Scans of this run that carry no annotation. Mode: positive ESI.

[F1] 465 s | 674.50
445.251 36
446.151 15
574.294 35
593.227 11
645.329 100
646.328 32
652.737 18
653.247 17
655.739 11
660.724 14
663.724 11
666.388 16
667.418 20
668.354 14

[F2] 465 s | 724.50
603.794 19
685.426 38
686.426 19
704.331 17
705.395 23
705.785 37
706.287 26
706.786 18
707.410 100
708.413 47
709.414 33
711.410 16
713.773 19
721.407 20

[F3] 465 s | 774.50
445.253 11
574.294 9
645.335 20
646.339 8
758.419 17
759.425 6
760.361 6
765.417 6
767.429 5
768.855 100
769.356 91
769.859 58
770.359 24
770.856 6

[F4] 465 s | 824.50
804.467 47
806.812 77
807.314 73
807.809 47
808.504 81
809.507 76
809.809 51
810.323 61
810.486 59
817.803 52
818.304 35
818.491 100
819.497 45
820.489 35

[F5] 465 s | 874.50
768.850 17
838.512 100
839.517 49
850.504 15
852.508 41
854.493 69
855.507 46
860.489 93
861.486 34
862.496 19
864.474 40
865.476 14
868.506 18
868.871 17

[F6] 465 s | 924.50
903.946 32
905.509 100
906.449 66
906.540 36
907.467 33
907.565 37
908.505 54
909.475 62
910.473 44
916.481 28
917.458 69
918.484 42
920.497 48
922.511 41

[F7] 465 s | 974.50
953.516 37
953.853 71
954.176 46
954.517 38
961.175 37
961.848 29
966.510 39
967.185 47
967.516 57
967.852 32
968.174 31
971.546 100
972.552 75
974.506 39

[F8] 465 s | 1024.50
768.862 1
1003.534 7
1004.532 2
1005.546 7
1006.536 3
1016.605 1
1019.557 2
1020.515 100
1021.521 53
1022.522 19

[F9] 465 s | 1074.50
740.293 60
741.302 24
869.342 59
870.350 32
926.355 40
1056.615 26
1058.466 100
1058.531 22
1059.491 58
1060.450 24
1064.476 24
1065.489 28
1070.633 44
1072.614 39

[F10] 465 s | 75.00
53.003 6
53.040 3
55.055 3
56.051 3
58.070 2
59.051 100
60.049 7
60.082 4
61.036 20
63.997 2
65.039 2
67.050 3
69.045 17
70.069 7

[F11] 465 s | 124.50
58.064 49
59.048 26
59.072 18
65.038 9
70.065 11
72.078 13
73.064 23
77.038 11
84.080 10
114.065 8
116.068 11
118.056 11
118.085 100
119.089 8

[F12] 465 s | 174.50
70.065 33
84.081 37
84.958 32
116.064 38
130.084 35
135.044 48
139.074 39
149.024 100
157.096 77
160.096 37
161.100 33
162.112 71
163.040 49
170.094 48

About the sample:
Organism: Homo sapiens
Instrument: TripleTOF 5600+
Material: serum
Method: SWATH positive mode
Clinical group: NASH without carcinoma
Project: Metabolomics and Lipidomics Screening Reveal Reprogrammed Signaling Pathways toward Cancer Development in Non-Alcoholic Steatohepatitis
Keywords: NASH, HCC, Cancer, Metabolomics
Accession: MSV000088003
